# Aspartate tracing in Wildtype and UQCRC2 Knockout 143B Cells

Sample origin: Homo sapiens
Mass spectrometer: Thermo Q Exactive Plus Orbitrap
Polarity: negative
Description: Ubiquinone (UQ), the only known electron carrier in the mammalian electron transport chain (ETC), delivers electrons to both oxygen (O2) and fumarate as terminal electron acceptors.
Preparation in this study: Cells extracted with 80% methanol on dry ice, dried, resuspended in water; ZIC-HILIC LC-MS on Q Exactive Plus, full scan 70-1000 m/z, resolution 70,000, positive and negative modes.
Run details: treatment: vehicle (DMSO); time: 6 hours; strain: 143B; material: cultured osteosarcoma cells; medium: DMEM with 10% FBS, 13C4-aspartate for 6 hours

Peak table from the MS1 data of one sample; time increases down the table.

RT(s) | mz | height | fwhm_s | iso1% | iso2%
763 | 121.051 | 9.6e4 | 9 | - | -
763 | 118.040 | 9.0e4 | 6 | - | -
763 | 133.051 | 8.4e4 | 4 | - | -
763 | 105.044 | 7.8e4 | 6 | - | -
763 | 150.066 | 7.4e4 | 4 | - | -
763 | 81.044 | 5.5e4 | 22 | - | -
763 | 108.020 | 5.4e4 | 9 | - | -
763 | 125.034 | 5.1e4 | 6 | - | -
763 | 99.019 | 4.7e4 | 7 | - | -
763 | 113.034 | 3.1e4 | 6 | - | -
763 | 144.065 | 2.9e4 | 17 | - | -
763 | 127.050 | 2.5e4 | 20 | - | -
765 | 157.116 | 6.8e4 | 15 | - | -
765 | 175.024 | 4.5e4 | 17 | - | -
765 | 108.020 | 3.2e4 | 6 | - | -
765 | 122.060 | 2.4e4 | 10 | - | -
767 | 324.075 | 1.2e5 | 14 | - | -
767 | 447.941 | 6.2e4 | 15 | - | -
767 | 244.064 | 2.7e4 | 12 | - | -
767 | 172.969 | 2.6e4 | 7 | - | -
767 | 91.930 | 2.5e4 | 6 | - | -
767 | 107.933 | 2.4e4 | 25 | - | -
767 | 420.989 | 1.5e5 | 11 | 23 | 13
767 | 440.008 | 7.7e4 | 16 | 22 | -
767 | 305.061 | 4.0e4 | 16 | - | -
767 | 663.112 | 3.4e4 | 12 | - | -
768 | 216.051 | 1.1e5 | 16 | - | -
768 | 306.065 | 9.9e4 | 13 | 12 | -
768 | 342.031 | 9.3e4 | 14 | 20 | -
768 | 284.041 | 8.4e4 | 15 | 17 | -
768 | 233.030 | 5.8e4 | 13 | - | -
768 | 172.061 | 5.4e4 | 16 | - | -
768 | 159.526 | 4.1e4 | 13 | - | -
768 | 461.990 | 4.0e4 | 18 | 29 | -
768 | 243.061 | 3.7e4 | 10 | - | -
768 | 446.942 | 3.1e4 | 15 | - | -
768 | 449.943 | 2.8e4 | 15 | - | -
768 | 462.004 | 2.6e4 | 19 | - | -
768 | 443.941 | 2.5e4 | 16 | - | -
768 | 99.080 | 2.5e4 | 9 | - | -
769 | 444.942 | 4.2e4 | 13 | - | -
769 | 417.993 | 3.6e4 | 10 | - | -
770 | 216.853 | 1.3e5 | 20 | - | -
770 | 157.116 | 6.9e4 | 15 | - | -
770 | 323.072 | 5.7e4 | 13 | - | -
770 | 196.061 | 5.7e4 | 17 | - | -
770 | 364.026 | 4.2e4 | 13 | 13 | -
770 | 441.943 | 4.0e4 | 16 | - | -
770 | 217.853 | 3.9e4 | 20 | - | -
770 | 364.013 | 3.6e4 | 17 | 22 | -
770 | 164.115 | 3.0e4 | 17 | - | -
770 | 186.157 | 2.6e4 | 32 | - | -
770 | 445.941 | 5.1e4 | 15 | - | -
771 | 440.021 | 4.3e4 | 17 | 16 | -
771 | 184.097 | 3.0e4 | 58 | - | -
771 | 424.001 | 3.0e4 | 13 | - | -
771 | 118.008 | 2.5e4 | 6 | - | -
771 | 295.831 | 2.5e4 | 16 | - | -
773 | 358.018 | 4.8e4 | 13 | - | -
773 | 125.899 | 3.2e4 | 10 | - | -
773 | 130.058 | 2.7e4 | 16 | - | -
773 | 214.189 | 2.7e4 | 35 | - | -
773 | 105.018 | 2.6e4 | 17 | - | -
774 | 294.831 | 9.8e4 | 14 | - | -
774 | 97.039 | 2.6e4 | 6 | - | -
776 | 165.018 | 1.3e5 | 25 | - | -
776 | 136.050 | 5.5e4 | 6 | - | -
776 | 175.061 | 4.6e4 | 6 | - | -
776 | 134.035 | 4.5e4 | 6 | - | -
776 | 107.043 | 4.1e4 | 6 | - | -
776 | 170.081 | 4.0e4 | 157 | - | -
776 | 186.077 | 3.6e4 | 6 | - | -
776 | 147.066 | 3.2e4 | 6 | - | -
776 | 149.008 | 2.9e4 | 20 | - | -
776 | 162.066 | 2.8e4 | 7 | - | -
776 | 119.034 | 2.3e4 | 23 | - | -
776 | 270.888 | 2.5e4 | 66 | - | -
777 | 209.008 | 1.3e5 | 19 | - | -
777 | 88.003 | 3.5e4 | 86 | - | -
777 | 129.037 | 3.2e4 | 55 | - | -
777 | 195.138 | 3.2e4 | 19 | - | -
777 | 157.131 | 3.1e4 | 26 | - | -
777 | 149.060 | 2.9e4 | 6 | - | -
777 | 172.976 | 2.7e4 | 25 | - | -
777 | 141.018 | 2.6e4 | 25 | - | -
777 | 105.054 | 2.3e4 | 9 | - | -
777 | 156.138 | 2.3e4 | 16 | - | -
779 | 157.115 | 6.8e4 | 10 | - | -
779 | 194.946 | 3.6e4 | 22 | - | -
779 | 116.932 | 2.8e4 | 6 | - | -
779 | 211.170 | 2.5e4 | 12 | - | -
780 | 150.001 | 3.8e4 | 65 | - | -
781 | 93.000 | 4.2e4 | 148 | - | -
781 | 153.055 | 3.2e4 | 22 | - | -
781 | 177.902 | 3.1e4 | 26 | - | -
781 | 115.919 | 2.7e4 | 7 | - | -
783 | 139.006 | 4.1e4 | 73 | - | -
783 | 125.899 | 3.3e4 | 13 | - | -
783 | 133.990 | 3.3e4 | 25 | - | -
783 | 102.063 | 2.5e4 | 7 | - | -
